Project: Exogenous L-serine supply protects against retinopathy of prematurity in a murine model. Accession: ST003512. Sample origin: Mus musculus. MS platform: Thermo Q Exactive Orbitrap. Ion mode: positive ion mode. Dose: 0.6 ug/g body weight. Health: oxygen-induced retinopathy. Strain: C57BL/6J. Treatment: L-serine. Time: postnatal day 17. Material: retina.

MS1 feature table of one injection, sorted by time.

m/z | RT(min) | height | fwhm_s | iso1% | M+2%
233.1123 | 13.18 | 2.2e4 | 11 | - | -
132.1015 | 13.20 | 9.7e4 | 23 | - | -
103.7760 | 13.20 | 7.1e4 | 7 | - | -
104.3665 | 13.20 | 6.2e4 | 8 | - | -
84.6824 | 13.20 | 6.0e4 | 12 | - | -
165.9917 | 13.20 | 5.7e4 | 12 | - | -
78.3579 | 13.20 | 5.6e4 | 15 | - | -
88.4586 | 13.20 | 5.4e4 | 8 | - | -
115.5377 | 13.20 | 4.1e4 | 17 | - | -
629.0433 | 13.20 | 4.0e4 | 12 | - | -
69.8671 | 13.20 | 3.8e4 | 11 | - | -
78.3268 | 13.20 | 3.7e4 | 12 | - | -
462.1567 | 13.20 | 3.7e4 | 14 | - | -
905.8282 | 13.20 | 3.7e4 | 14 | - | -
88.3986 | 13.20 | 3.2e4 | 12 | - | -
78.3888 | 13.20 | 3.0e4 | 13 | - | -
187.1541 | 13.20 | 3.0e4 | 13 | - | -
78.3275 | 13.20 | 2.8e4 | 13 | - | -
67.0077 | 13.20 | 2.3e4 | 15 | - | -
85.7206 | 13.20 | 2.1e4 | 11 | - | -
338.0292 | 13.22 | 2.3e5 | 13 | 10 | -
82.0656 | 13.22 | 1.4e5 | 13 | - | -
207.0179 | 13.22 | 1.4e5 | 12 | - | -
209.0162 | 13.22 | 6.8e4 | 11 | - | -
441.0923 | 13.22 | 5.4e4 | 9 | - | -
479.0483 | 13.22 | 4.6e4 | 11 | - | -
204.0317 | 13.22 | 4.4e4 | 11 | - | -
69.8933 | 13.22 | 4.0e4 | 9 | - | -
88.0507 | 13.22 | 3.7e4 | 17 | - | -
226.4554 | 13.22 | 3.6e4 | 12 | - | -
629.0527 | 13.22 | 3.6e4 | 12 | - | -
183.0433 | 13.22 | 3.4e4 | 7 | - | -
157.2611 | 13.22 | 3.2e4 | 16 | - | -
115.5385 | 13.22 | 3.1e4 | 16 | - | -
133.9978 | 13.22 | 2.9e4 | 15 | - | -
84.5188 | 13.22 | 2.7e4 | 12 | - | -
83.3701 | 13.22 | 2.7e4 | 9 | - | -
121.9425 | 13.22 | 2.4e4 | 16 | - | -
214.0579 | 13.22 | 2.3e4 | 11 | - | -
160.0969 | 13.24 | 5.4e4 | 12 | - | -
